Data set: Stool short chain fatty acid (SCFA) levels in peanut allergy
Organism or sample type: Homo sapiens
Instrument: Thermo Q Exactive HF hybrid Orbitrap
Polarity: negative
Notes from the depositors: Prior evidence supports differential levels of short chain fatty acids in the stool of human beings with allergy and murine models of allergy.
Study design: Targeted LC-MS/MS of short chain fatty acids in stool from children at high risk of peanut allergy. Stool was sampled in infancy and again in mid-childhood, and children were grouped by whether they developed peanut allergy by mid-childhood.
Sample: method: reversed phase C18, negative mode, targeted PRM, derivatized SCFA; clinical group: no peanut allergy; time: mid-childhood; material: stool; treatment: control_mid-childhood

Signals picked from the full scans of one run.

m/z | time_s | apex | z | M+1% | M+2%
160.8413 | 591 | 6.8e3 | - | - | -
338.0764 | 592 | 2.8e4 | - | - | -
368.9772 | 592 | 2.5e4 | - | - | -
375.8784 | 592 | 9.0e3 | - | - | -
197.0604 | 592 | 8.4e3 | - | - | -
234.9342 | 592 | 7.5e3 | - | - | -
185.0273 | 592 | 6.9e3 | - | - | -
343.0228 | 592 | 6.5e3 | - | - | -
483.0095 | 592 | 6.1e3 | - | - | -
228.9635 | 592 | 5.8e3 | - | - | -
327.9743 | 592 | 8.3e3 | - | - | -
154.9954 | 592 | 8.3e3 | - | - | -
176.9515 | 592 | 7.2e3 | - | - | -
466.9979 | 592 | 6.8e3 | - | - | -
279.0264 | 592 | 6.4e3 | - | - | -
429.0008 | 592 | 6.2e3 | - | - | -
230.9089 | 592 | 7.8e3 | - | - | -
401.0257 | 592 | 7.1e3 | - | - | -
347.0135 | 592 | 6.9e3 | - | - | -
277.0112 | 592 | 6.9e3 | - | - | -
180.8991 | 592 | 6.4e3 | - | - | -
154.9274 | 592 | 6.4e3 | - | - | -
407.0354 | 592 | 6.1e3 | - | - | -
359.9989 | 592 | 5.8e3 | - | - | -
374.0143 | 592 | 7.7e3 | - | - | -
406.0206 | 592 | 7.6e3 | - | - | -
197.0027 | 592 | 7.0e3 | - | - | -
217.0091 | 592 | 5.4e3 | - | - | -
439.2819 | 593 | 1.2e4 | - | - | -
365.1408 | 593 | 7.6e3 | - | - | -
365.0445 | 593 | 6.7e3 | - | - | -
269.0022 | 593 | 6.5e3 | - | - | -
161.9129 | 593 | 6.1e3 | - | - | -
257.0254 | 593 | 8.2e3 | - | - | -
318.8752 | 593 | 8.1e3 | - | - | -
392.0050 | 593 | 8.0e3 | - | - | -
207.0047 | 593 | 8.5e3 | - | - | -
189.8885 | 593 | 6.2e3 | - | - | -
184.8947 | 593 | 7.1e3 | - | - | -
200.9192 | 593 | 7.0e3 | - | - | -
158.8923 | 593 | 6.9e3 | - | - | -
389.0252 | 593 | 6.2e3 | - | - | -
409.0309 | 593 | 6.1e3 | - | - | -
227.9667 | 593 | 5.8e3 | - | - | -
215.0134 | 593 | 5.7e3 | - | - | -
173.0813 | 593 | 5.5e3 | - | - | -
273.0008 | 594 | 1.1e4 | - | - | -
322.9775 | 594 | 1.1e4 | - | - | -
345.0384 | 594 | 8.9e3 | - | - | -
230.8998 | 594 | 5.9e3 | - | - | -
237.9248 | 594 | 8.3e3 | - | - | -
289.0080 | 594 | 7.1e3 | - | - | -
272.8991 | 594 | 6.6e3 | - | - | -
310.1240 | 594 | 2.9e4 | - | - | -
171.0656 | 594 | 6.2e3 | - | - | -
477.0384 | 595 | 7.5e3 | - | - | -
251.0513 | 595 | 7.2e3 | - | - | -
377.0244 | 595 | 6.5e3 | - | - | -
308.1256 | 595 | 1.4e4 | - | - | -
431.0330 | 595 | 7.0e3 | - | - | -
439.0031 | 595 | 6.8e3 | - | - | -
162.8383 | 595 | 6.2e3 | - | - | -
307.8908 | 595 | 5.7e3 | - | - | -
230.9884 | 595 | 7.9e3 | - | - | -
212.9957 | 595 | 7.9e3 | - | - | -
375.2393 | 595 | 7.8e3 | - | - | -
379.0041 | 595 | 7.6e3 | - | - | -
495.0293 | 595 | 8.1e3 | - | - | -
228.9635 | 595 | 7.3e3 | - | - | -
209.9187 | 595 | 7.3e3 | - | - | -
234.9836 | 595 | 7.3e3 | - | - | -
219.0449 | 595 | 7.1e3 | - | - | -
405.0008 | 595 | 5.9e3 | - | - | -
247.9846 | 596 | 7.0e3 | - | - | -
245.0048 | 596 | 6.8e3 | - | - | -
307.1052 | 596 | 1.6e4 | - | - | -
301.1561 | 596 | 9.8e3 | - | - | -
249.9639 | 596 | 6.3e3 | - | - | -
397.0106 | 596 | 6.3e3 | - | - | -
154.9179 | 596 | 5.9e3 | - | - | -
261.0995 | 596 | 1.7e4 | - | - | -
282.9540 | 596 | 7.7e3 | - | - | -
234.1581 | 596 | 6.8e3 | - | - | -
367.0401 | 596 | 6.6e3 | - | - | -
475.0226 | 596 | 6.4e3 | - | - | -
265.0308 | 596 | 5.9e3 | - | - | -
251.0927 | 596 | 8.5e3 | - | - | -
328.1307 | 597 | 1.3e4 | - | - | -
330.8996 | 597 | 8.7e3 | - | - | -
236.9791 | 597 | 8.5e3 | - | - | -
435.0280 | 597 | 8.3e3 | - | - | -
347.0134 | 597 | 7.6e3 | - | - | -
176.9515 | 597 | 6.8e3 | - | - | -
161.8933 | 597 | 6.7e3 | - | - | -
374.1363 | 597 | 9.6e3 | - | - | -
259.9340 | 597 | 6.8e3 | - | - | -
187.9414 | 597 | 6.7e3 | - | - | -
197.0027 | 597 | 6.5e3 | - | - | -
186.9984 | 597 | 5.4e3 | - | - | -
303.2181 | 597 | 1.4e4 | - | - | -
267.0264 | 597 | 1.1e4 | - | - | -
411.0104 | 597 | 6.9e3 | - | - | -
298.8877 | 598 | 6.4e3 | - | - | -
214.9935 | 598 | 8.9e3 | - | - | -
305.0032 | 598 | 8.6e3 | - | - | -
215.0135 | 598 | 8.4e3 | - | - | -
322.8872 | 598 | 5.9e3 | - | - | -
353.0930 | 599 | 2.7e4 | - | - | -
349.0292 | 599 | 7.9e3 | - | - | -
162.8384 | 599 | 7.9e3 | - | - | -
361.0138 | 599 | 7.2e3 | - | - | -
307.0874 | 599 | 2.2e4 | - | - | -
394.9762 | 599 | 9.3e3 | - | - | -
166.0138 | 599 | 8.0e3 | - | - | -
356.9795 | 599 | 7.2e3 | - | - | -
338.8261 | 599 | 2.4e4 | - | - | -
212.9969 | 599 | 9.0e3 | - | - | -
388.9861 | 599 | 7.5e3 | - | - | -
429.0009 | 599 | 7.4e3 | - | - | -
160.8413 | 599 | 6.5e3 | - | - | -
286.9763 | 599 | 5.9e3 | - | - | -
280.9830 | 599 | 2.4e4 | - | - | -
166.9261 | 599 | 9.4e3 | - | - | -
235.8597 | 599 | 8.2e3 | - | - | -
217.0091 | 599 | 6.3e3 | - | - | -
322.9979 | 600 | 2.8e4 | - | - | -
342.8217 | 600 | 2.4e4 | - | - | -
270.9814 | 600 | 7.6e3 | - | - | -
242.8748 | 600 | 7.1e3 | - | - | -
299.0527 | 600 | 7.0e3 | - | - | -
449.0236 | 600 | 6.9e3 | - | - | -
344.9956 | 600 | 6.6e3 | - | - | -
344.2294 | 600 | 1.5e4 | - | - | -
198.9224 | 600 | 1.1e4 | - | - | -
345.0184 | 600 | 8.1e3 | - | - | -
256.9393 | 600 | 8.0e3 | - | - | -
445.0122 | 600 | 7.3e3 | - | - | -
198.9995 | 600 | 6.5e3 | - | - | -
153.8678 | 600 | 5.9e3 | - | - | -
196.9466 | 600 | 8.9e3 | - | - | -
289.0079 | 600 | 7.4e3 | - | - | -
219.8453 | 600 | 7.0e3 | - | - | -
250.1451 | 600 | 6.9e3 | - | - | -
234.9342 | 600 | 6.8e3 | - | - | -
248.0801 | 600 | 8.8e3 | - | - | -
377.0243 | 600 | 7.1e3 | - | - | -
168.0295 | 600 | 6.8e3 | - | - | -
367.0403 | 601 | 8.4e3 | - | - | -
329.0074 | 601 | 8.1e3 | - | - | -
295.0020 | 601 | 7.6e3 | - | - | -
406.0206 | 601 | 7.1e3 | - | - | -
374.0144 | 601 | 7.7e3 | - | - | -
495.0293 | 601 | 8.5e3 | - | - | -
176.9515 | 601 | 7.3e3 | - | - | -
271.0378 | 601 | 7.1e3 | - | - | -
189.9544 | 601 | 6.9e3 | - | - | -
193.9263 | 601 | 6.9e3 | - | - | -
362.9413 | 601 | 6.0e3 | - | - | -
208.0361 | 601 | 8.6e3 | - | - | -
257.0255 | 601 | 7.1e3 | - | - | -
224.9956 | 601 | 7.0e3 | - | - | -
203.8441 | 601 | 7.0e3 | - | - | -
272.8992 | 601 | 6.2e3 | - | - | -
267.1441 | 601 | 6.1e3 | - | - | -
251.0314 | 602 | 9.6e3 | - | - | -
166.9261 | 602 | 7.5e3 | - | - | -
298.8877 | 602 | 6.4e3 | - | - | -
360.9934 | 602 | 5.8e3 | - | - | -
226.9007 | 602 | 5.8e3 | - | - | -
443.1690 | 602 | 1.9e4 | - | - | -
414.1174 | 602 | 1.2e4 | - | - | -
256.1021 | 602 | 8.7e3 | - | - | -
158.8924 | 602 | 7.9e3 | - | - | -
356.8311 | 602 | 6.7e3 | - | - | -
266.1516 | 602 | 1.6e4 | - | - | -
212.9106 | 602 | 8.1e3 | - | - | -
221.9027 | 602 | 7.9e3 | - | - | -
208.0725 | 602 | 7.6e3 | - | - | -
197.0027 | 602 | 7.6e3 | - | - | -
342.9837 | 602 | 7.5e3 | - | - | -
245.0049 | 602 | 6.7e3 | - | - | -
318.8753 | 602 | 5.8e3 | - | - | -
184.8947 | 602 | 5.7e3 | - | - | -
162.0189 | 602 | 8.6e3 | - | - | -
285.1265 | 602 | 8.3e3 | - | - | -
161.9129 | 602 | 7.7e3 | - | - | -
438.2153 | 603 | 2.0e4 | - | - | -
333.0546 | 603 | 8.7e3 | - | - | -
411.0105 | 603 | 9.6e3 | - | - | -
376.2016 | 603 | 8.7e3 | - | - | -
187.9414 | 603 | 7.9e3 | - | - | -
426.1176 | 603 | 2.4e4 | - | - | -
164.0829 | 603 | 1.2e4 | - | - | -
327.0054 | 603 | 7.9e3 | - | - | -
398.9902 | 603 | 7.4e3 | - | - | -
192.9452 | 604 | 1.1e4 | - | - | -
365.0445 | 604 | 8.6e3 | - | - | -
415.0581 | 604 | 6.5e3 | - | - | -
217.9280 | 604 | 3.2e4 | - | - | -
330.0849 | 604 | 2.4e4 | - | - | -
341.0953 | 604 | 1.1e4 | - | - | -
406.0207 | 604 | 8.1e3 | - | - | -
273.0009 | 604 | 8.0e3 | - | - | -
235.8621 | 604 | 1.6e4 | - | - | -
427.0214 | 604 | 9.1e3 | - | - | -
329.0434 | 604 | 7.2e3 | - | - | -
174.9973 | 604 | 1.1e4 | - | - | -
150.9461 | 604 | 9.6e3 | - | - | -
259.9340 | 604 | 8.1e3 | - | - | -
404.9810 | 604 | 7.8e3 | - | - | -
483.0094 | 604 | 7.6e3 | - | - | -
219.0450 | 604 | 7.1e3 | - | - | -
226.9001 | 604 | 6.1e3 | - | - | -
212.9975 | 605 | 9.6e3 | - | - | -
248.0801 | 605 | 7.1e3 | - | - | -
193.9263 | 605 | 6.4e3 | - | - | -
165.0429 | 605 | 2.8e4 | - | - | -
338.1919 | 605 | 2.5e4 | - | - | -
317.8307 | 605 | 9.2e3 | - | - | -
189.9545 | 605 | 8.6e3 | - | - | -
417.0377 | 605 | 8.5e3 | - | - | -
345.0384 | 605 | 7.9e3 | - | - | -
208.0725 | 605 | 7.0e3 | - | - | -
227.0422 | 605 | 1.7e4 | - | - | -
293.0233 | 605 | 6.3e3 | - | - | -
220.9842 | 605 | 1.3e4 | - | - | -
245.0015 | 605 | 9.4e3 | - | - | -
361.9552 | 606 | 1.6e4 | - | - | -
312.0009 | 606 | 1.3e4 | - | - | -
259.9297 | 606 | 1.2e4 | - | - | -
435.1064 | 606 | 1.2e4 | - | - | -
326.0165 | 606 | 8.7e3 | - | - | -
347.0138 | 606 | 7.7e3 | - | - | -
262.8515 | 606 | 7.7e3 | - | - | -
443.8661 | 606 | 7.2e3 | - | - | -
207.8779 | 606 | 6.1e3 | - | - | -
423.2873 | 606 | 1.8e4 | - | - | -
335.1731 | 606 | 1.3e4 | - | - | -
362.9703 | 606 | 8.7e3 | - | - | -
366.9840 | 606 | 7.2e3 | - | - | -
285.0009 | 606 | 9.4e3 | - | - | -
363.9530 | 606 | 7.9e3 | - | - | -
298.8878 | 606 | 6.4e3 | - | - | -
482.2053 | 607 | 1.1e4 | - | - | -
185.0273 | 607 | 6.7e3 | - | - | -
235.9884 | 607 | 5.5e3 | - | - | -
265.9954 | 607 | 2.1e4 | - | - | -
477.0386 | 607 | 8.0e3 | - | - | -
245.1396 | 607 | 6.9e3 | - | - | -
260.9969 | 607 | 2.7e4 | - | - | -
169.0863 | 607 | 9.4e3 | - | - | -
163.9407 | 607 | 8.3e3 | - | - | -
311.8339 | 607 | 8.1e3 | - | - | -
375.0092 | 607 | 7.6e3 | - | - | -
229.1446 | 607 | 2.1e4 | - | - | -
302.8994 | 607 | 8.7e3 | - | - | -
176.9515 | 607 | 7.7e3 | - | - | -
392.0051 | 607 | 7.2e3 | - | - | -
365.0445 | 608 | 7.9e3 | - | - | -
224.9956 | 608 | 7.7e3 | - | - | -
174.9145 | 608 | 7.6e3 | - | - | -
356.8311 | 608 | 7.6e3 | - | - | -
367.0600 | 608 | 7.1e3 | - | - | -
203.0134 | 608 | 7.0e3 | - | - | -
230.8999 | 608 | 5.9e3 | - | - | -
273.9187 | 608 | 8.5e3 | - | - | -
473.0056 | 608 | 6.4e3 | - | - | -
352.9883 | 608 | 6.9e3 | - | - | -
179.0120 | 608 | 6.7e3 | - | - | -
377.0246 | 608 | 8.9e3 | - | - | -
287.9058 | 608 | 6.8e3 | - | - | -
301.0582 | 609 | 1.1e4 | - | - | -
415.0580 | 609 | 8.7e3 | - | - | -
232.9446 | 609 | 8.7e3 | - | - | -
164.9282 | 609 | 8.4e3 | - | - | -
275.0126 | 609 | 7.0e3 | - | - | -
209.9187 | 609 | 6.9e3 | - | - | -
317.1086 | 609 | 8.7e3 | - | - | -
302.9871 | 609 | 8.4e3 | - | - | -
362.9416 | 609 | 6.8e3 | - | - | -
259.8562 | 609 | 6.2e3 | - | - | -
207.9844 | 609 | 5.4e3 | - | - | -
237.1132 | 609 | 9.3e3 | - | - | -
161.9129 | 610 | 7.4e3 | - | - | -
406.0207 | 610 | 7.2e3 | - | - | -
420.9924 | 610 | 7.2e3 | - | - | -
244.1543 | 610 | 6.3e3 | - | - | -
185.0273 | 610 | 7.6e3 | - | - | -
256.1920 | 610 | 7.2e3 | - | - | -
314.8744 | 610 | 6.0e3 | - | - | -
239.0145 | 610 | 8.4e3 | - | - | -
192.8900 | 610 | 6.8e3 | - | - | -
333.8987 | 610 | 5.9e3 | - | - | -
235.0035 | 610 | 5.8e3 | - | - | -
423.2872 | 611 | 2.1e4 | - | - | -
322.1412 | 611 | 1.1e4 | - | - | -
272.8992 | 611 | 7.0e3 | - | - | -
234.1581 | 611 | 6.3e3 | - | - | -
215.1287 | 611 | 7.9e3 | - | - | -
366.9839 | 611 | 7.4e3 | - | - | -
321.0383 | 611 | 7.3e3 | - | - | -
347.0133 | 611 | 6.8e3 | - | - | -
176.9515 | 611 | 6.4e3 | - | - | -
170.9868 | 611 | 1.1e4 | - | - | -
208.9840 | 611 | 9.1e3 | - | - | -
165.0550 | 611 | 8.7e3 | - | - | -
212.9976 | 611 | 8.3e3 | - | - | -
163.9407 | 611 | 7.0e3 | - | - | -
199.0011 | 611 | 6.8e3 | - | - | -
361.0137 | 611 | 6.6e3 | - | - | -
221.9027 | 612 | 7.6e3 | - | - | -
205.0868 | 612 | 9.6e3 | - | - | -
312.9897 | 612 | 7.5e3 | - | - | -
208.0725 | 612 | 6.8e3 | - | - | -
166.0139 | 612 | 6.8e3 | - | - | -
409.0509 | 612 | 6.6e3 | - | - | -
269.0531 | 612 | 6.5e3 | - | - | -
482.2052 | 612 | 1.0e4 | - | - | -
349.0294 | 612 | 8.3e3 | - | - | -
164.8948 | 612 | 7.9e3 | - | - | -
425.0261 | 612 | 7.4e3 | - | - | -
219.8452 | 612 | 7.2e3 | - | - | -
322.8872 | 612 | 7.1e3 | - | - | -
429.0009 | 612 | 7.1e3 | - | - | -
356.9797 | 612 | 5.7e3 | - | - | -
282.9500 | 613 | 1.0e4 | - | - | -
245.0045 | 613 | 7.3e3 | - | - | -
349.0495 | 613 | 7.1e3 | - | - | -
360.9935 | 613 | 7.0e3 | - | - | -
234.9342 | 613 | 6.1e3 | - | - | -
251.0314 | 613 | 9.0e3 | - | - | -
429.1535 | 613 | 7.4e3 | - | - | -
461.0074 | 613 | 6.4e3 | - | - | -
158.8923 | 613 | 6.1e3 | - | - | -
243.9469 | 613 | 5.8e3 | - | - | -
420.1573 | 613 | 2.3e4 | - | - | -
283.0577 | 613 | 1.1e4 | - | - | -
480.2722 | 613 | 9.7e3 | - | - | -
273.9186 | 613 | 7.7e3 | - | - | -
404.9808 | 613 | 7.3e3 | - | - | -
377.0247 | 613 | 7.2e3 | - | - | -
234.1581 | 613 | 6.9e3 | - | - | -
174.9257 | 613 | 6.7e3 | - | - | -
362.9413 | 613 | 6.2e3 | - | - | -
161.0349 | 614 | 2.4e4 | - | - | -
401.1875 | 614 | 6.3e3 | - | - | -
298.1566 | 614 | 3.4e4 | - | - | -
335.1730 | 614 | 2.4e4 | - | - | -
374.1686 | 614 | 9.9e3 | - | - | -
212.9975 | 614 | 7.4e3 | - | - | -
196.9466 | 614 | 8.6e3 | - | - | -
196.9839 | 614 | 7.3e3 | - | - | -
247.9239 | 614 | 6.9e3 | - | - | -
334.9981 | 615 | 1.4e4 | - | - | -
248.0801 | 615 | 1.2e4 | - | - | -
495.0292 | 615 | 8.5e3 | - | - | -
487.0209 | 615 | 6.8e3 | - | - | -
224.9791 | 615 | 6.7e3 | - | - | -
259.8562 | 615 | 6.1e3 | - | - | -
327.9743 | 615 | 8.6e3 | - | - | -
234.9342 | 615 | 7.1e3 | - | - | -
424.0116 | 615 | 6.1e3 | - | - | -
217.9627 | 615 | 1.7e4 | - | - | -
245.0016 | 615 | 9.9e3 | - | - | -
212.9972 | 615 | 8.9e3 | - | - | -
298.8877 | 615 | 7.5e3 | - | - | -
219.0448 | 615 | 7.4e3 | - | - | -
242.9896 | 615 | 6.8e3 | - | - | -
367.0601 | 615 | 8.0e3 | - | - | -
317.0031 | 615 | 7.4e3 | - | - | -
310.1241 | 616 | 2.5e4 | - | - | -
477.0384 | 616 | 9.7e3 | - | - | -
230.9089 | 616 | 8.3e3 | - | - | -
251.0149 | 616 | 6.8e3 | - | - | -
406.0206 | 616 | 5.8e3 | - | - | -
264.1185 | 616 | 3.0e4 | - | - | -
318.0926 | 616 | 2.4e4 | - | - | -
276.0993 | 616 | 1.8e4 | - | - | -
315.0740 | 616 | 9.4e3 | - | - | -
308.1256 | 616 | 2.6e4 | - | - | -
262.9955 | 616 | 1.4e4 | - | - | -
436.9873 | 616 | 8.1e3 | - | - | -
245.0048 | 616 | 7.5e3 | - | - | -
272.8992 | 616 | 6.4e3 | - | - | -
199.0004 | 616 | 6.0e3 | - | - | -
236.9991 | 616 | 9.0e3 | - | - | -
397.0107 | 616 | 7.3e3 | - | - | -
329.0434 | 616 | 7.3e3 | - | - | -
461.0075 | 616 | 6.5e3 | - | - | -
322.9935 | 616 | 6.0e3 | - | - | -
291.0275 | 617 | 7.6e3 | - | - | -
208.0725 | 617 | 7.3e3 | - | - | -
313.0323 | 617 | 7.3e3 | - | - | -
415.0019 | 617 | 6.2e3 | - | - | -
154.9179 | 617 | 5.6e3 | - | - | -
338.9885 | 617 | 8.6e3 | - | - | -
417.0375 | 617 | 8.4e3 | - | - | -
196.9839 | 617 | 7.7e3 | - | - | -
209.9187 | 617 | 7.3e3 | - | - | -
243.9470 | 617 | 6.7e3 | - | - | -
